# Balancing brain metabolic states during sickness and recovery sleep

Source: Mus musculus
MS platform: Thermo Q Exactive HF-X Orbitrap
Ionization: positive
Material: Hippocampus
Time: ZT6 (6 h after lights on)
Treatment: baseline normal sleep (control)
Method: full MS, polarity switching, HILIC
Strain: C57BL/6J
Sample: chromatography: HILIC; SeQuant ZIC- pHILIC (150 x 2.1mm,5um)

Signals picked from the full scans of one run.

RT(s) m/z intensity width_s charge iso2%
8 124.087 8.5e6 7 - -
8 114.091 8.3e6 7 - -
23 88.076 7.4e6 29 - -
25 128.107 9.2e6 21 - -
25 104.070 7.3e6 15 - -
30 128.107 7.8e6 6 - -
38 128.107 9.2e6 6 - -
40 128.107 9.1e6 9 - -
52 104.070 7.3e6 22 - -
57 114.091 9.0e6 8 - -
61 114.091 8.8e6 10 - -
61 88.076 7.1e6 26 - -
62 124.087 9.7e6 27 - -
62 104.070 7.2e6 8 - -
75 836.543 9.7e6 9 1 14
79 272.222 8.7e6 7 1 -
81 768.553 8.6e6 7 1 14
81 748.527 7.7e6 6 1 -
81 792.553 6.5e6 6 1 12
82 714.468 5.1e8 8 1 12
82 159.076 1.9e7 4 - -
82 529.254 1.8e7 8 1 5
82 637.305 6.9e6 7 1 -
82 79.495 6.9e6 7 - -
82 764.521 6.6e6 7 1 -
83 473.191 8.0e7 8 1 3
83 307.128 2.7e7 7 1 -
83 79.384 1.5e7 8 - -
83 730.463 1.3e7 9 1 10
83 585.316 1.0e7 8 1 6
83 79.384 9.4e6 8 - -
85 341.305 1.6e7 19 1 -
85 359.315 1.5e7 22 1 -
87 285.298 2.8e8 6 - -
87 119.085 7.0e7 4 1 -
87 451.318 6.6e7 16 1 3
87 325.139 7.7e6 19 1 -
88 810.600 1.5e7 13 1 -
88 199.036 1.1e7 16 - -
89 760.584 9.6e7 13 1 13
89 782.568 4.1e7 14 1 11
89 806.568 2.1e7 13 1 -
89 808.585 1.1e7 13 1 -
89 284.303 9.2e6 14 - -
89 786.600 8.4e6 14 1 -
89 788.616 8.4e6 13 1 16
89 454.291 7.9e6 20 1 -
89 355.284 7.2e6 13 1 -
89 284.283 6.7e6 17 - -
90 734.569 1.1e7 14 1 14
90 732.553 1.1e7 12 1 -
91 284.294 2.0e9 20 1 2
91 415.211 6.7e8 14 1 4
91 432.238 3.1e8 14 1 4
91 567.582 2.0e8 16 1 8
91 71.072 2.0e7 10 - -
91 71.073 1.5e7 19 - -
91 91.054 1.5e7 9 - -
91 107.085 1.3e7 16 1 -
92 119.085 1.2e8 7 1 -
92 325.321 5.4e7 21 1 3
92 298.274 4.5e7 14 1 1
92 135.080 3.1e7 14 1 -
92 539.550 3.0e7 12 1 6
93 256.263 1.5e8 14 1 1
93 282.279 3.8e7 17 1 10
93 281.138 3.6e7 16 - -
94 284.257 9.0e6 17 1 -
96 192.115 1.4e7 10 1 28
96 284.304 1.2e7 18 1 -
96 268.190 7.7e6 12 1 -
97 228.196 7.1e6 12 - -
98 376.342 1.3e7 22 - -
98 284.334 9.0e6 21 - -
98 526.292 8.8e6 12 1 5
98 88.076 8.3e6 27 - -
98 188.164 7.9e6 10 - -
99 71.073 1.1e7 9 - -
100 119.085 8.8e7 8 - -
101 284.286 8.7e6 13 - -
101 284.287 7.6e6 8 - -
103 302.196 3.2e7 7 1 -
103 359.217 8.9e6 8 1 -
104 174.149 9.1e7 10 1 -
104 524.371 2.6e7 9 1 5
104 71.072 8.9e6 7 - -
104 172.133 7.1e6 11 1 10
106 522.355 5.0e7 9 1 3
106 420.259 8.8e6 7 1 -
106 400.342 8.2e6 9 1 -
106 544.339 7.2e6 9 1 -
106 206.175 6.8e6 9 1 -
107 496.339 1.8e8 7 1 4
107 372.310 1.2e7 6 1 -
107 114.091 9.1e6 28 - -
108 216.196 8.7e7 6 1 -
108 124.087 2.6e7 10 1 -
109 192.159 7.0e8 4 1 -
109 266.151 7.0e7 3 1 -
109 220.118 6.9e7 3 - -
109 128.107 2.7e7 6 1 -
109 247.166 1.5e7 4 - -
109 132.102 9.1e6 4 - -
109 239.139 7.3e6 6 1 -
109 156.138 7.0e6 15 - -
110 104.070 2.8e7 4 1 -
110 125.071 2.7e7 4 1 2
110 246.206 1.3e7 10 - -
111 181.026 4.3e7 43 - -
111 190.107 3.1e7 7 1 -
112 171.113 3.1e7 9 1 -
112 194.084 1.9e7 17 1 5
112 118.086 1.6e7 16 1 -
112 88.076 7.5e6 8 - -
112 98.071 6.7e6 6 - -
115 212.095 1.8e8 16 1 4
116 123.055 2.1e7 3 - -
119 123.055 3.6e7 7 - -
121 149.023 7.1e6 31 - -
122 88.076 7.8e6 20 - -
124 123.055 4.7e7 4 - -
128 123.055 6.4e7 6 - -
129 192.159 4.3e7 15 - -
134 144.982 7.8e6 17 1 47
135 123.055 8.7e7 12 - -
135 246.206 8.6e6 11 - -
138 222.052 6.7e6 29 1 -
139 198.052 1.9e7 47 1 -
145 128.107 7.6e6 13 - -
146 246.206 1.3e7 15 - -
146 114.091 9.8e6 22 - -
149 203.183 1.2e7 15 - -
149 128.107 1.1e7 4 - -
149 149.023 6.7e6 8 - -
153 88.076 8.5e6 12 - -
154 123.055 1.0e8 9 1 -
154 114.091 1.1e7 10 - -
156 124.087 1.7e7 8 - -
161 123.055 1.1e8 8 - -
162 114.091 1.1e7 27 - -
162 85.076 7.9e6 6 - -
163 98.071 1.4e7 6 - -
163 83.060 9.2e6 6 - -
164 112.087 1.0e7 9 1 -
164 122.071 7.8e6 4 - -
164 137.082 7.2e6 4 - -
165 128.107 2.3e7 7 - -
166 85.076 1.6e7 3 1 -
168 128.107 2.3e7 13 - -
170 246.206 2.4e7 20 - -
170 85.076 1.0e7 6 1 -
170 88.076 9.3e6 15 - -
172 98.071 1.1e7 13 - -
172 112.087 8.3e6 7 - -
172 102.091 6.6e6 21 - -
174 123.055 1.1e8 16 - -
174 246.206 2.6e7 7 1 -
174 88.076 1.1e7 4 - -
175 239.139 2.1e7 6 1 -
175 83.060 2.0e7 12 - -
176 124.087 8.1e7 11 1 -
176 248.222 2.4e7 6 1 -
176 522.355 1.3e7 4 1 -
176 524.370 7.3e6 4 1 -
176 130.086 6.5e6 7 - -
177 202.180 4.8e9 4 1 -
177 496.339 5.5e7 4 1 3
177 203.177 1.7e7 4 1 12
177 247.166 1.5e7 4 1 -
177 84.081 1.2e7 4 - -
178 123.055 1.0e9 4 1 -
178 266.151 7.5e7 4 1 -
178 125.071 2.6e7 4 - -
178 153.066 1.4e7 3 1 -
181 124.087 1.0e7 8 - -
181 118.086 1.0e7 33 - -
185 104.071 9.4e6 16 - -
186 88.076 8.9e6 13 - -
187 221.121 7.3e6 10 1 -
189 124.087 1.1e7 19 - -
189 149.023 7.2e6 56 - -
192 220.118 8.1e7 22 1 1
200 114.091 9.5e6 9 - -
207 114.091 9.5e6 16 - -
207 104.071 8.7e6 9 - -
207 88.076 8.5e6 9 - -
208 124.087 1.0e7 13 - -
208 128.107 9.5e6 24 - -
212 104.071 8.4e6 9 - -
217 268.104 7.2e6 6 - -
224 124.087 9.3e6 11 - -
224 104.071 8.3e6 8 - -
227 232.154 6.6e6 8 - -
229 88.076 8.0e6 8 - -
230 232.154 8.9e6 12 1 -
231 124.087 1.1e7 5 - -
231 104.070 8.4e6 9 - -
236 88.076 8.1e6 9 - -
237 128.107 1.1e7 32 - -
238 124.087 1.2e7 8 - -
244 268.104 4.2e8 19 1 1
244 114.066 6.6e6 7 - -
246 114.091 9.8e6 12 - -
247 136.062 8.6e7 19 1 -
249 114.066 1.8e7 6 - -
254 114.066 4.2e7 6 - -
254 124.087 1.1e7 23 - -
255 114.066 6.4e7 6 - -
255 114.091 1.0e7 16 - -
259 149.023 7.1e6 117 - -
261 114.066 8.1e7 5 1 -
261 317.099 9.0e6 16 1 1
262 104.071 7.8e6 11 - -
263 137.081 2.1e7 10 - -
264 114.066 7.4e7 6 1 -
264 124.087 1.0e7 7 - -
264 119.070 7.0e6 5 - -
265 88.076 8.9e6 11 - -
266 114.066 8.9e7 11 - -
266 101.060 1.1e7 5 - -
267 154.107 2.6e7 7 - -
267 104.071 1.0e7 6 - -
270 137.081 1.2e8 6 - -
273 137.081 1.3e8 3 - -
273 101.060 2.2e7 7 - -
273 128.107 9.8e6 19 - -
273 88.076 9.0e6 12 - -
274 83.049 1.4e7 9 - -
274 124.087 1.1e7 24 - -
275 154.107 5.1e7 8 - -
275 281.140 2.6e7 10 1 -
276 104.071 1.4e7 13 1 -
276 114.091 9.6e6 13 - -
279 83.049 1.5e7 6 1 -
279 298.166 7.7e6 20 1 2
279 280.144 6.7e6 22 1 -
280 137.081 1.9e8 12 1 1
280 119.070 3.0e7 10 1 -
280 101.060 2.7e7 6 1 1
283 101.060 3.1e7 16 1 -
283 71.049 9.7e6 19 - -
284 119.070 3.1e7 7 - -
286 88.076 8.8e6 7 - -
290 114.091 9.7e6 14 - -
290 88.076 8.5e6 12 - -
292 124.087 9.5e6 10 - -
294 121.072 5.0e7 3 - -
295 137.046 1.1e7 6 - -
299 137.046 2.1e7 5 - -
300 121.072 6.9e7 5 1 -
301 166.086 1.4e7 6 - -
303 121.072 7.0e7 10 1 -
303 120.081 1.4e7 8 1 11
303 124.087 9.1e6 10 - -
306 137.046 3.7e7 8 - -
306 129.105 1.4e7 6 - -
307 88.076 7.9e6 8 - -
311 124.087 1.0e7 5 - -
312 137.046 4.5e7 11 1 -
312 128.107 1.0e7 35 - -
313 166.086 5.7e7 19 1 -
315 129.105 3.3e7 17 - -
316 176.113 8.3e7 18 - -
316 120.081 2.5e7 12 1 -
317 114.091 9.4e6 12 - -
317 88.076 9.0e6 11 - -
319 120.081 2.0e7 9 - -
320 137.046 2.8e7 7 - -
320 124.087 1.1e7 20 - -
326 88.076 1.0e7 11 1 -
327 124.087 1.0e7 5 - -
327 128.107 9.1e6 9 - -
329 204.123 2.1e7 9 - -
329 104.071 1.2e7 11 - -
329 189.087 9.9e6 12 1 -
333 114.091 9.3e6 9 - -
334 104.071 1.3e7 5 - -
334 128.107 8.4e6 8 - -
335 88.076 8.6e6 5 - -
335 171.113 6.6e6 7 - -
336 118.086 8.0e6 7 - -
337 124.087 8.6e6 5 - -
337 128.107 8.3e6 5 - -
341 124.087 9.2e6 24 - -
341 171.113 7.1e6 12 - -
343 132.102 7.9e6 11 - -
345 104.071 1.4e7 16 - -
346 118.086 1.8e7 10 - -
347 212.095 7.8e7 36 - -
349 132.102 2.2e7 6 - -
353 118.086 4.1e7 10 - -
354 104.070 1.5e7 7 - -
354 88.076 9.0e6 54 - -
354 86.096 8.5e6 6 - -
355 114.091 9.9e6 8 - -
355 171.113 8.6e6 8 - -
357 212.095 1.1e8 9 - -
360 132.102 9.1e7 14 1 -
360 139.119 6.3e7 14 1 -
360 86.096 1.1e7 11 1 -
360 92.110 1.1e7 24 - -
360 114.091 8.9e6 5 - -
361 118.086 7.4e7 17 1 -
361 194.084 8.8e6 20 1 -
363 204.123 3.4e8 17 1 1
364 162.076 3.3e7 9 1 -
366 194.085 8.9e6 6 - -
369 104.071 1.8e7 10 - -
369 114.091 1.0e7 24 - -
370 137.046 4.0e7 5 - -
373 137.046 9.2e7 3 - -
375 269.088 3.0e7 6 - -
376 124.087 7.5e6 11 - -
377 118.086 1.1e7 27 - -
379 137.046 1.2e8 10 1 -
379 132.102 5.8e7 23 - -
379 269.088 3.4e7 8 1 1
380 139.119 6.4e7 15 - -
380 92.110 1.5e7 10 - -
380 86.096 1.1e7 9 - -
382 171.113 9.4e6 28 - -
386 149.023 7.0e6 168 - -
387 104.070 1.5e7 6 - -
387 133.032 8.4e6 6 - -
387 124.087 6.6e6 32 - -
389 104.070 1.6e7 5 - -
390 156.072 9.2e7 10 - -
392 150.058 6.8e7 9 1 4
392 104.070 1.7e7 9 - -
392 138.049 1.4e7 8 - -
392 138.055 1.3e7 12 1 -
392 194.084 1.1e7 95 - -
392 133.032 1.1e7 11 1 4
393 150.058 6.4e7 12 1 5
395 156.072 9.1e7 10 1 -
396 104.070 1.6e7 7 - -
396 114.091 9.3e6 11 - -
398 104.071 1.6e7 6 - -
399 224.113 6.6e6 12 - -
406 104.071 1.8e7 16 1 -
406 244.093 8.9e6 5 - -
406 112.050 7.4e6 5 - -
408 114.091 8.9e6 7 - -
411 112.050 2.8e7 10 1 -
411 118.086 7.9e6 6 - -
412 112.050 2.9e7 8 1 -
412 244.093 2.2e7 6 1 -
413 205.097 1.9e7 11 1 1
413 188.070 1.6e7 11 1 -
419 171.113 8.7e6 44 - -
422 118.086 2.6e7 11 - -
424 130.086 6.7e6 5 - -
426 118.086 7.2e7 5 1 -
426 124.100 4.9e7 6 - -
428 104.071 1.5e7 12 - -
429 118.086 9.6e7 7 1 -
429 130.086 1.3e7 4 1 -
429 72.081 1.0e7 7 1 -
429 88.076 6.9e6 9 - -
430 124.100 5.7e7 7 - -
430 77.091 7.8e6 10 - -
431 118.086 8.6e7 4 1 -
433 122.084 1.4e7 4 - -
435 122.084 5.0e7 3 - -
437 116.070 1.4e8 3 - -
438 88.076 7.2e6 14 - -
439 116.070 3.7e8 7 - -
441 122.084 2.4e8 3 1 -
442 122.084 2.5e8 3 - -
442 70.065 1.1e7 9 1 -
442 75.075 7.1e6 7 - -
442 121.081 6.7e6 10 - -
444 116.070 3.7e8 7 1 -
446 122.084 2.1e8 6 - -
446 104.070 1.6e7 15 - -
447 116.070 2.0e8 5 - -
448 170.092 7.8e6 8 1 -
451 88.076 7.7e6 9 - -
456 152.057 7.9e6 10 1 -
456 284.098 7.8e6 9 1 -
458 104.070 2.8e7 24 - -
458 114.091 8.9e6 9 - -
460 192.108 4.5e7 5 - -
460 88.076 7.9e6 17 - -
461 212.095 1.5e8 105 - -
461 182.081 7.4e7 6 - -
463 162.112 6.5e8 11 1 1
463 247.057 9.3e6 10 1 -
464 171.113 7.1e6 4 - -
465 192.108 7.7e7 8 - -
465 161.092 4.2e7 9 1 1
465 184.088 4.0e7 11 1 1
465 136.076 1.5e7 11 1 -
465 165.054 1.3e7 9 1 -
465 145.099 1.2e7 10 1 -
465 174.085 1.0e7 8 - -
465 183.084 8.9e6 10 - -
465 144.065 7.3e6 6 1 -
466 212.095 1.7e8 34 1 4
467 146.117 6.0e7 8 1 -
